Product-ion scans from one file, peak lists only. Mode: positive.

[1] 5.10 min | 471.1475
147.0442 | 999 / 70.0658 | 294

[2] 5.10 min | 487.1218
70.0655 | 999 / 295.0592 | 834 / 140.0157 | 526 / 128.0697 | 431

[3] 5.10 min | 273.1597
147.0442 | 999 / 258.0524 | 87 / 187.0391 | 74 / 119.0495 | 73 / 83.0497 | 58

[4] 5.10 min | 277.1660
235.1689 | 999 / 234.1317 | 832 / 139.0389 | 497 / 60.0563 | 466 / 137.0221 | 358 / 179.1060 | 211 / 97.0761 | 184

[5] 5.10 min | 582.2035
245.0794 | 999 / 105.0188 | 875 / 69.0341 | 815 / 84.0813 | 532 / 161.0605 | 484

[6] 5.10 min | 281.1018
73.0475 | 999 / 265.0223 | 159 / 123.0442 | 153 / 115.0551 | 111 / 70.0657 | 90 / 157.0639 | 89

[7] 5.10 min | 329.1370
163.0391 | 999 / 114.1029 | 376 / 69.0340 | 330 / 99.0924 | 285 / 283.0961 | 243 / 233.1286 | 195 / 85.0288 | 171 / 157.1083 | 167 / 55.0549 | 151 / 206.1178 | 120 / 265.0867 | 51

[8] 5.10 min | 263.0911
97.0288 | 999 / 191.0702 | 320 / 245.0801 | 284 / 173.0599 | 140 / 81.0340 | 135 / 123.0443 | 114 / 137.0235 | 83 / 203.0704 | 70 / 125.0234 | 65

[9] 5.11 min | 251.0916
161.0603 | 999 / 189.0551 | 711 / 219.0658 | 560 / 97.0289 | 369 / 149.0592 | 345 / 133.0655 | 320 / 145.0284 | 251 / 70.0660 | 231 / 115.0548 | 210

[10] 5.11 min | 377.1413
197.0779 | 999

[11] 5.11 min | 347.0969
139.0389 | 999 / 167.0337 | 779 / 81.0341 | 133 / 57.0342 | 107 / 238.7986 | 106

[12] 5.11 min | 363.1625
71.0497 | 999

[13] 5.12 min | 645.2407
295.0608 | 999 / 249.0552 | 563 / 163.0387 | 213

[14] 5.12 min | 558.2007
140.0468 | 999 / 70.0655 | 763 / 195.0646 | 443 / 121.0647 | 411 / 107.0493 | 324

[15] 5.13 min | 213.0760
181.0496 | 999 / 70.0658 | 786 / 153.0544 | 616 / 139.0388 | 221 / 79.0546 | 202 / 105.0697 | 167 / 109.0648 | 135 / 123.0441 | 112 / 135.0439 | 88

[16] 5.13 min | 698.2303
131.5205 | 999

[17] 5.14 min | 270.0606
270.0599 | 999 / 239.5523 | 64

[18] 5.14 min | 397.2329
67.0549 | 999 / 81.0703 | 585 / 335.2321 | 339 / 168.0654 | 330 / 119.0853 | 281

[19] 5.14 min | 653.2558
188.0709 | 999 / 146.0604 | 567

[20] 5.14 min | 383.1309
58.0656 | 999 / 351.1241 | 555 / 74.8372 | 381

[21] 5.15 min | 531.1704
285.0748 | 999 / 231.0644 | 933 / 58.8929 | 659

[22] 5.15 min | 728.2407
87.2926 | 999

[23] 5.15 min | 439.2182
72.0814 | 999 / 114.1029 | 400

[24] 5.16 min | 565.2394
167.0705 | 999 / 139.0758 | 131 / 93.8391 | 101

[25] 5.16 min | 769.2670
130.0500 | 999 / 102.0556 | 54

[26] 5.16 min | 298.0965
61.0113 | 999 / 284.0312 | 145 / 119.0350 | 135

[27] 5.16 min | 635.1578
216.8247 | 999 / 455.1143 | 843 / 68.5308 | 571 / 171.7480 | 530

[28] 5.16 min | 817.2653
258.7341 | 999 / 154.8571 | 789 / 106.0805 | 763 / 128.0309 | 700

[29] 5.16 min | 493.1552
259.0601 | 999 / 205.0487 | 807 / 289.0718 | 741 / 337.0667 | 662 / 325.0712 | 629 / 175.0390 | 539 / 231.0657 | 351 / 313.0698 | 296 / 111.0445 | 252 / 161.0598 | 230 / 65.0392 | 189 / 201.0555 | 186 / 243.0686 | 169 / 81.0337 | 166

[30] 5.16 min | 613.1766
112.4157 | 999

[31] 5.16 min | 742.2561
143.5170 | 999

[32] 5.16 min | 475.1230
325.0675 | 999 / 259.0603 | 619 / 85.0289 | 586 / 68.9978 | 514 / 119.0495 | 476 / 321.0596 | 435 / 217.0494 | 387 / 409.0923 | 335 / 191.0346 | 285 / 289.0699 | 258 / 301.0712 | 243 / 111.0441 | 225 / 283.0608 | 171 / 403.0938 | 155

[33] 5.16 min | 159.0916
159.0919 | 999 / 132.0809 | 985 / 117.0577 | 135

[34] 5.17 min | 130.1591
69.4764 | 999

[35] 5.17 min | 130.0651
103.0544 | 999 / 104.1484 | 384 / 52.4717 | 370 / 81.1710 | 361 / 116.4361 | 316 / 104.9563 | 293

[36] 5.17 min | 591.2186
205.0973 | 999 / 118.0654 | 353 / 144.0805 | 258 / 267.1038 | 222 / 187.0233 | 181 / 85.0285 | 82

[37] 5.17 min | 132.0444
83.0215 | 999

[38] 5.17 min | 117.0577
89.0389 | 999 / 91.0546 | 435 / 50.0135 | 376

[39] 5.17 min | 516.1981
146.0602 | 999 / 324.0591 | 517 / 163.0870 | 323 / 108.0813 | 303 / 249.1021 | 250 / 70.0658 | 237 / 296.0639 | 215 / 136.0759 | 175 / 86.0974 | 147

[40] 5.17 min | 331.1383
169.0860 | 999

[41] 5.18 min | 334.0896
172.0974 | 999

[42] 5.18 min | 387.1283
169.0129 | 999 / 83.0131 | 903 / 70.0655 | 830 / 207.0651 | 604 / 109.0284 | 388

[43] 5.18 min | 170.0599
115.0546 | 999 / 152.0703 | 131 / 96.0811 | 62

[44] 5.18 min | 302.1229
67.0548 | 999 / 85.0288 | 984 / 112.0760 | 506 / 178.0575 | 301

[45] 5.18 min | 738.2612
98.9291 | 999

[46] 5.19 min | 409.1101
177.0554 | 999 / 214.9226 | 865 / 233.0268 | 781

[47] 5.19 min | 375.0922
87.0083 | 999 / 105.0188 | 467 / 57.0341 | 221 / 117.0186 | 211 / 73.0473 | 174

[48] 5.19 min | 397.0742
84.0813 | 999 / 353.0840 | 104

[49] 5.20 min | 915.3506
114.1031 | 999

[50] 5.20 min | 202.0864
156.1019 | 999 / 72.0450 | 361 / 55.0186 | 86 / 124.0760 | 81 / 184.0970 | 70 / 129.0702 | 59 / 70.0293 | 53

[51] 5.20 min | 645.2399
295.0603 | 999 / 153.9858 | 658 / 159.9167 | 650

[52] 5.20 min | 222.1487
222.1487 | 999 / 209.0118 | 100 / 83.0859 | 57 / 73.0472 | 51

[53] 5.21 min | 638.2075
85.0290 | 999 / 71.0498 | 779 / 150.0551 | 559 / 325.0924 | 457 / 135.0441 | 299 / 145.0282 | 239 / 117.0335 | 116 / 57.0341 | 110

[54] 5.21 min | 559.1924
146.0601 | 999 / 144.0811 | 184 / 170.0607 | 73 / 70.0659 | 62

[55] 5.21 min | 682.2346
163.0389 | 999 / 85.0291 | 502 / 145.0278 | 129

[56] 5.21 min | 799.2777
130.9021 | 999 / 108.1463 | 993

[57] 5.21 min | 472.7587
70.0657 | 999 / 159.0917 | 706 / 163.0389 | 290 / 130.0652 | 274 / 147.0764 | 176 / 136.0755 | 119 / 84.0450 | 116 / 450.2474 | 91

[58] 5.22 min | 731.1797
301.6446 | 999 / 60.7532 | 996 / 103.3315 | 961

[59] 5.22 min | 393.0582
393.0580 | 999 / 135.0442 | 113

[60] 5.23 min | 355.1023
268.9782 | 999 / 135.0442 | 863 / 105.0733 | 213 / 114.0738 | 196 / 267.0002 | 158

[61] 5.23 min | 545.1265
86.0968 | 999 / 188.0701 | 825 / 135.0441 | 599 / 361.1701 | 474

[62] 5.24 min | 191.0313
79.0548 | 999 / 131.0853 | 699 / 145.1015 | 488 / 75.0236 | 417 / 176.0464 | 342 / 115.0542 | 206 / 121.1008 | 141 / 149.0958 | 134 / 181.2229 | 96

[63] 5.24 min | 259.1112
156.0839 | 999 / 56.0501 | 782 / 113.0422 | 672 / 85.0113 | 424 / 73.0471 | 293 / 91.0575 | 275 / 110.0965 | 260 / 96.0811 | 177 / 145.0608 | 150 / 98.0904 | 100 / 55.0186 | 70

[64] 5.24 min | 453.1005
134.5989 | 999 / 271.8539 | 913

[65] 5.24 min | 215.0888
169.0646 | 999 / 197.0603 | 810 / 157.1020 | 433 / 78.2094 | 405 / 115.6053 | 384

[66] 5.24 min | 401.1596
167.0704 | 999 / 315.0860 | 438 / 343.1186 | 258 / 247.0750 | 152 / 159.0804 | 119 / 264.0781 | 110 / 84.0815 | 92 / 279.1021 | 77 / 236.0462 | 76 / 368.1237 | 74 / 310.0823 | 72 / 145.0644 | 60

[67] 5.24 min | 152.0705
152.0704 | 999 / 106.0655 | 293

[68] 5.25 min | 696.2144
163.0390 | 999

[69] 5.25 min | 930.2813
163.0390 | 999 / 171.2700 | 987

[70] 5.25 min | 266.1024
93.0704 | 999 / 117.0338 | 751 / 163.0392 | 366 / 70.0659 | 273

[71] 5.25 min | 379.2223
216.0877 | 999 / 287.1273 | 676 / 201.0912 | 255 / 243.1380 | 243 / 286.0932 | 243

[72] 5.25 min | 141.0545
136.2859 | 999 / 52.4543 | 872 / 134.4661 | 841 / 56.4403 | 828 / 68.7650 | 826 / 52.7274 | 811

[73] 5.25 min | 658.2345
233.5307 | 999 / 163.0382 | 849

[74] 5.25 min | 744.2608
256.1079 | 999 / 132.9232 | 533

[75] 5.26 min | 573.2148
123.0309 | 999 / 300.9153 | 954

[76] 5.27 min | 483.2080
116.0709 | 999 / 158.0924 | 344

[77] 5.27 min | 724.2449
129.0547 | 999 / 204.4485 | 579

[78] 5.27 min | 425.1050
271.0429 | 999 / 163.0390 | 257 / 169.0470 | 146 / 257.0818 | 118 / 126.9999 | 97

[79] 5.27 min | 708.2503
215.8400 | 999 / 129.0548 | 431 / 56.3213 | 288

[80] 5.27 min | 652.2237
168.0656 | 999 / 71.0498 | 671 / 153.4219 | 251

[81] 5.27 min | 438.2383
147.0441 | 999 / 112.1125 | 52

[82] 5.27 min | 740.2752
145.0283 | 999

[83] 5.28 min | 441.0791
147.0449 | 999 / 243.0661 | 992 / 70.0659 | 618 / 116.0708 | 565 / 423.1007 | 454 / 123.0444 | 444 / 150.0504 | 297 / 393.0831 | 271

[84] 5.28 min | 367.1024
153.0549 | 999 / 157.0644 | 910 / 221.0807 | 883 / 213.0542 | 853 / 176.0461 | 710 / 189.0543 | 603 / 87.0081 | 563 / 125.0596 | 502 / 145.0637 | 235 / 84.0815 | 210

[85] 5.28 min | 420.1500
85.0289 | 999 / 112.0872 | 461 / 105.0189 | 406 / 81.0339 | 301 / 57.0341 | 96

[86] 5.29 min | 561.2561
157.1084 | 999 / 57.0705 | 979 / 499.2540 | 711 / 429.1200 | 271 / 269.0453 | 258 / 327.0509 | 255 / 351.1266 | 156 / 175.0395 | 150 / 257.0456 | 149 / 86.0968 | 143 / 483.1309 | 139 / 219.0660 | 131 / 146.0605 | 122 / 309.0764 | 121

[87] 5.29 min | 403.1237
127.0391 | 999 / 81.0340 | 644 / 221.0817 | 571 / 109.0287 | 539 / 347.0920 | 463 / 179.0704 | 455 / 69.0340 | 452 / 191.0700 | 362 / 285.0392 | 332 / 61.0289 | 277 / 185.1288 | 194

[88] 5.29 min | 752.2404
144.4051 | 999 / 81.9622 | 834

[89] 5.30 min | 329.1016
177.0701 | 999 / 115.0545 | 937 / 265.0856 | 639 / 301.1068 | 629 / 136.0758 | 458 / 123.0442 | 435 / 159.0443 | 397 / 250.0621 | 383 / 197.0598 | 223 / 175.0753 | 184 / 279.0650 | 180 / 221.0587 | 109 / 226.0631 | 88 / 69.0345 | 73

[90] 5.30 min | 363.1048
183.2131 | 999 / 85.0292 | 932

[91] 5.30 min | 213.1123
163.0754 | 999 / 103.0547 | 313 / 91.0548 | 250 / 185.0594 | 199 / 157.0645 | 135 / 129.0703 | 111 / 67.0548 | 94 / 121.0649 | 89 / 97.0285 | 65 / 152.0472 | 64
